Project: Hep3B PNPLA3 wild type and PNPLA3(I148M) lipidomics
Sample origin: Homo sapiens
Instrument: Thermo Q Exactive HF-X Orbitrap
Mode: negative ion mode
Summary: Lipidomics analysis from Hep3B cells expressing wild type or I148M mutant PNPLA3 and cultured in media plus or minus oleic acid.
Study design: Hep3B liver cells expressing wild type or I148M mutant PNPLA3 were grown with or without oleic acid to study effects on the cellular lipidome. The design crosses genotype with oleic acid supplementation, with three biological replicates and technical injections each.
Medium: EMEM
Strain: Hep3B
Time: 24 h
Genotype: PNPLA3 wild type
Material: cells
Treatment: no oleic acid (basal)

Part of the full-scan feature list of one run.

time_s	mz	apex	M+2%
1063	867.6691	7.4e4	-
1063	239.0595	6.0e4	-
1063	742.6318	4.9e4	-
1064	652.6256	3.7e5	12
1064	720.6140	2.4e5	-
1065	1085.7798	7.8e4	47
1066	682.6366	2.0e5	-
1066	864.6497	5.0e4	-
1067	1011.7643	2.6e5	27
1067	750.6241	1.6e5	-
1067	985.7486	1.2e5	27
1069	1037.7800	2.3e5	22
1069	786.6390	8.3e4	-
1070	1367.9001	5.4e4	-
1070	720.5891	4.9e4	-
1070	385.9390	4.2e4	-
1070	296.8932	4.0e4	-
1071	607.6042	7.6e4	-
1072	523.5097	2.4e5	-
1072	719.5867	1.0e5	-
1072	588.8979	8.7e4	-
1072	854.6639	8.6e4	-
1072	668.6130	6.3e4	-
1072	334.9974	5.3e4	-
1072	312.1721	4.5e4	-
1073	241.9961	1.3e5	-
1073	446.9059	1.1e5	-
1073	202.9392	8.8e4	-
1073	473.2829	8.8e4	-
1073	781.6074	7.7e4	-
1073	294.9823	5.5e4	-
1073	728.5578	4.3e4	-
1074	747.6340	2.3e5	-
1074	780.6728	1.7e5	-
1074	1335.2468	1.7e5	-
1074	1344.2707	1.7e5	-
1074	1334.2445	1.2e5	-
1074	699.9996	1.0e5	-
1074	689.3335	9.2e4	-
1074	514.8932	8.6e4	-
1074	806.6200	8.4e4	-
1074	400.9095	6.6e4	-
1074	556.8812	5.0e4	-
1075	204.9400	1.3e5	-
1075	230.9314	8.8e4	-
1075	206.9421	6.5e4	-
1075	302.8303	5.9e4	-
1075	536.8843	5.9e4	-
1075	329.2333	5.5e4	-
1075	941.6963	5.3e4	-
1075	656.8858	5.1e4	-
1075	1418.9175	4.7e4	-
1075	315.2539	4.6e4	-
1075	436.9490	4.3e4	-
1076	1393.9169	1.1e5	52
1076	368.9616	8.9e4	-
1077	952.7074	2.0e5	20
1077	846.6799	4.2e4	-
1077	245.9835	4.0e4	-
1078	875.7137	7.3e4	-
1078	929.6922	4.3e4	-
1079	682.6359	5.1e4	-
1079	1907.4443	1.6e5	-
1079	1839.4595	9.1e4	-
1079	582.8806	4.1e4	-
1080	348.9542	5.0e4	-
1080	239.0595	4.9e4	-
1080	223.0282	4.6e4	-
1080	722.6663	4.2e4	-
1081	248.9724	1.2e5	-
1082	1317.8859	4.4e4	-
1083	843.5928	1.7e5	-
1083	1443.9323	5.2e4	-
1084	520.9102	1.9e5	-
1084	896.6364	5.5e4	-
1085	242.9945	4.6e4	-
1085	248.8869	4.1e4	-
1085	504.9369	4.1e4	-
1086	1343.9020	3.1e5	34
1086	720.6519	2.7e5	-
1086	788.6396	1.9e5	17
1086	1107.8901	5.0e4	-
1087	708.6522	3.4e5	-
1087	776.6396	2.4e5	-
1087	734.6678	5.1e4	-
1087	698.6245	4.6e4	49
1087	1039.9029	4.6e4	-
1087	845.5987	4.2e4	-
1091	734.6301	5.4e4	-
1092	696.6519	3.3e5	16
1092	764.6400	2.3e5	-
1092	666.6416	1.2e5	-
1092	878.6653	7.4e4	-
1093	1391.8998	1.7e5	-
1094	1419.9290	1.9e5	-
1094	1459.8866	6.0e4	43
1094	1527.8733	4.4e4	-
1095	1914.4775	2.1e5	-
1095	1981.4640	1.1e5	-
1095	684.4561	9.7e4	-
1095	223.0283	5.6e4	-
1095	1913.4795	8.7e4	-
1095	239.0596	5.2e4	-
1097	697.4635	1.0e5	-
1099	1417.9154	3.2e5	-
1099	1485.9024	9.5e4	56
1099	657.4747	7.6e4	-
1099	1553.8898	7.3e4	-
1100	1446.9504	1.8e5	-
1100	698.6232	1.0e5	42
1100	822.6292	7.9e4	-
1100	1467.9287	4.3e4	-
1100	662.6469	4.1e4	-
1103	696.6519	2.3e5	11
1103	248.9724	1.5e5	-
1103	764.6398	1.3e5	-
1103	1357.9167	7.2e4	-
1104	840.6217	7.0e4	-
1105	1443.9306	2.9e5	81
1105	537.5254	2.4e5	-
1105	248.9724	1.7e5	-
1105	710.4718	1.1e5	-
1105	1511.9180	1.0e5	38
1105	706.6729	7.9e4	-
1106	1013.7800	8.3e4	29
1106	713.5377	5.5e4	-
1106	1579.9048	5.3e4	47
1107	887.7228	3.7e5	18
1107	1472.9667	1.0e5	-
1107	955.7099	5.0e4	-
1108	1383.9328	2.2e5	41
1108	1039.7952	1.8e5	22
1108	1988.4945	1.7e5	-
1108	1987.4942	8.2e4	-
1108	239.0595	6.8e4	-
1108	1405.9146	5.5e4	-
1110	248.9451	5.2e4	-
1111	742.6325	6.6e4	-
1111	942.7171	5.0e4	-
1111	818.7251	4.8e4	-
1111	748.6830	4.6e4	-
1112	538.5288	1.0e5	-
1112	820.7406	6.8e4	-
1113	1469.9461	1.3e5	98
1113	723.4789	6.7e4	-
1114	714.6244	4.4e4	-
1114	1409.9500	2.8e5	38
1114	1431.9318	5.1e4	56
1114	1537.9322	4.0e4	-
1115	1345.9171	1.4e5	36
1115	234.9292	8.7e4	-
1116	748.6459	2.6e5	15
1116	670.6280	5.3e4	-
1117	916.7022	1.2e5	-
1117	763.6044	1.0e5	-
1117	685.4640	4.7e4	-
1118	890.6870	1.1e5	-
1118	1461.9019	6.3e4	-
1118	795.6358	5.7e4	-
1119	741.5694	4.8e4	-
1120	1393.9145	1.5e5	-
1120	1497.9748	6.1e4	-
1120	836.6446	5.4e4	-
1120	716.6166	4.2e4	-
1120	248.8905	3.9e4	-
1121	712.6385	1.5e5	31
1121	1435.9702	1.3e5	42
1121	739.6580	8.0e4	-
1121	1623.8924	4.4e4	-
1121	676.6617	6.8e4	-
1121	239.0594	5.8e4	-
1122	1555.9058	7.5e4	43
1122	848.6750	5.6e4	-
1122	841.6262	5.1e4	-
1122	1481.9005	4.1e4	-
1123	859.5882	3.4e5	-
1123	698.4714	1.4e5	-
1124	1487.9186	1.5e5	-
1124	1011.8121	4.6e4	-
1125	737.5808	8.9e4	-
1125	727.6001	4.3e4	-
1126	861.5928	8.3e4	-
1126	757.6469	4.3e4	-
1127	299.9190	3.0e5	-
1128	711.4794	1.8e5	-
1128	473.2825	1.1e5	-
1128	713.6200	8.7e4	-
1128	820.7409	7.6e4	-
1128	629.4433	4.5e4	-
1128	1495.9606	4.5e4	-
1129	860.5910	2.2e5	-
1129	1581.9207	9.8e4	43
1129	821.7442	7.0e4	-
1129	1507.9144	5.5e4	66
1129	846.7569	4.9e4	-
1129	830.5934	4.6e4	-
1129	623.5990	4.2e4	-
1129	1474.9816	2.3e5	-
1129	1513.9333	1.8e5	52
1129	762.6008	1.7e5	-
